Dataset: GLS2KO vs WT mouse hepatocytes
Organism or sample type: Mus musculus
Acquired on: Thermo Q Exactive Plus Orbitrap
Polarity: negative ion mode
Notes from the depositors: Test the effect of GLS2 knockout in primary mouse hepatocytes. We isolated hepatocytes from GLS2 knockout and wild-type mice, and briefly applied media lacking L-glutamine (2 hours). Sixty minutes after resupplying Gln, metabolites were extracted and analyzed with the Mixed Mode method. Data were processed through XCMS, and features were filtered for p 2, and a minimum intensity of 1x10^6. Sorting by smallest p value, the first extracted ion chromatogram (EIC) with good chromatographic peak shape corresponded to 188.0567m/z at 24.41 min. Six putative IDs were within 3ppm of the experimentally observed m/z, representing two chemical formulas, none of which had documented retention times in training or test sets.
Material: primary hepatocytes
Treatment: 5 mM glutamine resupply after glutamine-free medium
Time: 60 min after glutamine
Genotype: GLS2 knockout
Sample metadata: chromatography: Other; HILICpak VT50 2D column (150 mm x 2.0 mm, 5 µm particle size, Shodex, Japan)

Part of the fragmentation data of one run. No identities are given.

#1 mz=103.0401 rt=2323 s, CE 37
75.6945   29 / 70.5421   27 /
63.9494   26 / 57.0344   100 /
55.8790   25

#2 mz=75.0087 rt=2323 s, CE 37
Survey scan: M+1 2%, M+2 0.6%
75.0088   100 / 72.9931   7

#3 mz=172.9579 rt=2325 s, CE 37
172.9581   7 / 154.9475   42 /
75.0087   100

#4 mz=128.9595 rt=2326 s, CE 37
72.6644   100 / 51.8734   78

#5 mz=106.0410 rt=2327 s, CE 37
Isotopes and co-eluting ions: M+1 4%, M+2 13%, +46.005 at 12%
106.0410   100 / 94.6242   18 /
52.4824   16 / 50.1197   13

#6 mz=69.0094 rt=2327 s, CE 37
69.0094   100 / 50.2158   10

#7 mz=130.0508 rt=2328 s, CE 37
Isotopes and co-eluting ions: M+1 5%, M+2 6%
116.8563   66 / 100.0203   68 /
88.0405   100 / 80.0042   61 /
52.0696   64 / 50.0149   56

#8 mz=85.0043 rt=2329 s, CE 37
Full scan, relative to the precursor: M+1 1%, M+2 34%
85.0044   100 / 72.1480   5

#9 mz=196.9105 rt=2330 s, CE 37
196.9104   6 / 126.9051   100 /
120.1995   5 / 101.6785   4 /
68.2814   4 / 65.9348   4 /
50.4277   4

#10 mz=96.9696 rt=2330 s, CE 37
82.2468   11 / 78.9589   100 /
67.5604   9 / 59.6871   10 /
58.8712   12

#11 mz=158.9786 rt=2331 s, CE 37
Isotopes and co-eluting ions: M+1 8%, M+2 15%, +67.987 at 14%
152.9642   23 / 148.0313   22 /
130.9835   100 / 102.9888   43

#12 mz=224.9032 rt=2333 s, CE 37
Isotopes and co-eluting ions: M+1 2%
224.9033   3 / 126.9051   100

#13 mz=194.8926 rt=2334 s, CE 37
194.8923   4 / 126.9051   100

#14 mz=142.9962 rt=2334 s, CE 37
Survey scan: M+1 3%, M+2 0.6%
119.7781   5 / 75.0087   100

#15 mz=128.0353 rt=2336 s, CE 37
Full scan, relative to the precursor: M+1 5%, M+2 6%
128.0357   100 / 118.3700   13 /
110.6254   13 / 99.4338   12 /
98.8488   12 / 93.6657   13 /
87.0795   16

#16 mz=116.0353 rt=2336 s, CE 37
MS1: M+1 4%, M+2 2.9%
116.0346   74 / 92.0860   60 /
89.0147   100 / 50.9480   58

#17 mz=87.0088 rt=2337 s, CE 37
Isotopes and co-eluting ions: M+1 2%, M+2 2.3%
84.3108   86 / 81.6450   76 /
68.9256   78 / 67.6753   81 /
66.8163   86 / 66.5593   83 /
61.4037   88 / 54.4544   92 /
51.4130   82 / 51.1179   100

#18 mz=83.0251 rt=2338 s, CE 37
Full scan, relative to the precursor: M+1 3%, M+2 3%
83.0251   100 / 73.0319   18 /
51.5475   9

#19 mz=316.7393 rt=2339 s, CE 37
316.7399   100 / 183.0651   2 /
126.9051   19 / 112.9858   16

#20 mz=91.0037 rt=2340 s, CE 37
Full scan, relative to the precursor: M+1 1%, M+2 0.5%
84.8272   94 / 74.0084   91 /
73.7415   87 / 70.5544   95 /
65.3437   92 / 65.0487   87 /
62.3867   93 / 62.2401   95 /
53.4903   93 / 50.6893   100

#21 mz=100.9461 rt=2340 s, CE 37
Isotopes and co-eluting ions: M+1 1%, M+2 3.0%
100.9463   100 / 88.5676   6 /
82.1249   6 / 63.2703   6

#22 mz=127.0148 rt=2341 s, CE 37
126.9050   100

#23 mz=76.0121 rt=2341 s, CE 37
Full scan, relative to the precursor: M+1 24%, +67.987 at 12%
76.0124   100 / 61.8783   19

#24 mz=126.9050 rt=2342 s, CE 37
126.9051   100

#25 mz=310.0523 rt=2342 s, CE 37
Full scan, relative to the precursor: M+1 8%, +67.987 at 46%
242.3059   63 / 174.0779   69 /
170.0442   67 / 102.0560   100 /
57.0333   53

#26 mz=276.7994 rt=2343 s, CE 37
276.7994   72 / 126.9050   100 /
72.0278   4

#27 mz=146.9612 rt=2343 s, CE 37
124.9224   100 / 114.9445   95 /
52.9420   79

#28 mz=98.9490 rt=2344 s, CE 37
98.9492   100 / 82.9544   2 /
81.0987   2 / 53.0070   2

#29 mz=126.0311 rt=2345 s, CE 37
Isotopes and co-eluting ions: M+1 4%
126.0312   100 / 85.8832   38 /
71.6845   78 / 60.6734   46 /
58.2661   44 / 56.5414   43

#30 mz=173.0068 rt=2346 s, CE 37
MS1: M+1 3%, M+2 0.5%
154.9475   42 / 75.0088   100 /
71.5197   5
